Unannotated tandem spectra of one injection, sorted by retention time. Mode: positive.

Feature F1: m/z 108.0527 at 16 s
108.0525,999 / 93.0263,200 / 92.0191,194 / 106.0366,159 / 65.0043,73 / 79.0219,33 /
67.0187,31 / 94.0323,20 / 67.0074,18 / 91.0249,18 / 96.0143,17 / 66.0117,15

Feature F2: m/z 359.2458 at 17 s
100.0827,999 / 86.0650,702 / 140.0828,226 / 186.1290,178 / 169.1008,150 / 246.1551,131 /
214.1264,103 / 123.0544,102 / 95.0557,99 / 101.0865,63 / 128.0809,56 / 87.0686,37 /
112.0839,35 / 85.0573,31 / 359.2454,31 / 98.0671,27 / 204.1409,27 / 228.1435,24 /
98.0301,23 / 158.0937,22 / 156.0792,22 / 141.0859,21

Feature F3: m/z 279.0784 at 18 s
124.0607,999 / 108.0163,664 / 204.0256,583 / 155.9888,499 / 186.0132,337 / 92.0190,277 /
213.0961,223 / 279.0782,132 / 122.0448,100 / 125.0635,60 / 95.0303,54 / 205.0280,41 /
123.0524,41 / 156.9909,39 / 109.0195,37 / 110.0319,37 / 125.0455,34 / 214.0999,25 /
93.0244,24 / 65.0044,24 / 187.0159,24 / 105.0411,20

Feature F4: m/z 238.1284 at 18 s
164.0854,999 / 149.0604,285 / 137.0356,136 / 132.0555,120 / 135.0553,118 / 133.0390,114 /
133.0633,111 / 121.0380,107 / 165.0693,105 / 105.0413,83 / 151.0527,80 / 165.0883,71 /
134.0361,71 / 123.0543,68 / 161.0375,59 / 109.0359,50 / 117.0302,49 / 150.0655,33 /
213.1401,31 / 91.0235,29 / 108.0283,28 / 163.0787,27

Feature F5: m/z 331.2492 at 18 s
100.0830,999 / 163.0512,458 / 105.0408,96 / 165.0663,86 / 177.0681,72 / 101.0860,50 /
274.1284,40 / 329.1439,36 / 195.0818,34 / 225.0911,34 / 85.0568,32 / 149.0730,30 /
133.0763,30 / 95.0195,30 / 81.0364,28 / 107.0575,27 / 108.0517,27 / 146.0383,26 /
145.0788,26 / 91.0236,25 / 159.0939,25 / 161.0624,24

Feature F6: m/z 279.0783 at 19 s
124.0609,999 / 108.0163,698 / 204.0257,520 / 155.9888,460 / 277.1010,283 / 186.0134,279 /
92.0191,270 / 213.0964,211 / 279.0792,103 / 122.0449,96 / 125.0633,60 / 123.0529,43 /
95.0298,42 / 110.0318,40 / 105.0419,39 / 277.0029,36 / 205.0268,35 / 65.0042,31 /
107.0318,30 / 125.0461,29 / 206.0239,29 / 214.1001,28

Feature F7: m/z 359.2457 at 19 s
86.0652,999 / 100.0830,622 / 140.0827,398 / 95.0554,242 / 186.1289,222 / 169.1013,170 /
123.0540,144 / 105.0418,122 / 214.1278,113 / 246.1558,113 / 177.0685,88 / 165.0279,87 /
163.0506,82 / 191.0440,73 / 145.0772,59 / 137.0356,59 / 149.0726,59 / 93.0390,54 /
107.0563,53 / 128.1167,53 / 151.0521,52 / 109.0370,51

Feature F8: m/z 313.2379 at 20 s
100.0828,999 / 163.0513,343 / 177.0681,101 / 105.0414,73 / 101.0857,47 / 200.1088,45 /
85.0572,34 / 226.0808,29 / 141.0546,25 / 137.0721,23 / 252.1458,23 / 143.0605,22 /
161.0742,21 / 91.0228,21 / 119.0599,21 / 121.0401,21 / 241.1179,21 / 93.0404,20

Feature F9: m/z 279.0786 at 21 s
277.1010,999 / 124.0604,367 / 105.0406,296 / 108.0166,258 / 204.0249,251 / 155.9886,161 /
277.1584,117 / 92.0200,109 / 186.0119,84 / 213.0948,50 / 106.0429,49 / 261.0688,45 /
183.0156,41 / 277.0057,38 / 123.0521,38 / 125.0640,38 / 107.0572,37 / 235.0591,36 /
261.9770,35 / 173.0861,35 / 279.0783,34 / 122.0436,31

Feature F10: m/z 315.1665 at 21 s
163.0512,999 / 100.0830,302 / 177.0681,258 / 105.0412,186 / 164.0522,100 / 209.0974,57 /
154.0000,55 / 135.0556,48 / 109.0740,44 / 131.0600,41 / 214.0792,36 / 91.0226,35 /
241.1171,35 / 107.0565,34 / 165.0662,32 / 196.1024,30 / 179.0822,29 / 313.2359,27 /
79.0209,26 / 95.0190,26 / 143.0628,26 / 183.0931,26

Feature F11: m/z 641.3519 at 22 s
579.3492,999 / 580.3526,346 / 597.3604,299 / 395.1964,230 / 641.3527,139 / 404.2504,131 /
161.0378,109 / 598.3621,102 / 169.1127,72 / 274.1319,65 / 581.3541,63 / 155.0947,51 /
396.2027,50 / 405.2512,38 / 413.2079,33 / 599.3693,28 / 577.3313,26

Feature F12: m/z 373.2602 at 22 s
100.0828,999 / 105.0411,120 / 165.0556,118 / 177.0683,94 / 121.0383,88 / 107.0572,82 /
133.0748,76 / 131.0595,75 / 101.0868,72 / 159.0941,69 / 149.0724,61 / 135.0932,56 /
109.0371,51 / 157.0772,51 / 119.0589,50 / 163.0516,47 / 147.0945,47 / 207.0827,45 /
93.0391,45 / 95.0564,45 / 123.0179,44 / 85.0553,44

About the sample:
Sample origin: Lyngbya sp.
Acquired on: impact HD
Material: cyanobacterial biomass
Setting: Papua New Guinea
Shrimp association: shrimp
Extract: dichloromethane-methanol (2:1)
Latitude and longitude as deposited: 10.26 S, 150.77 E
Project: Moorena bouillonii extracts
Keywords: Cyanobacterium, Moorena bouillonii
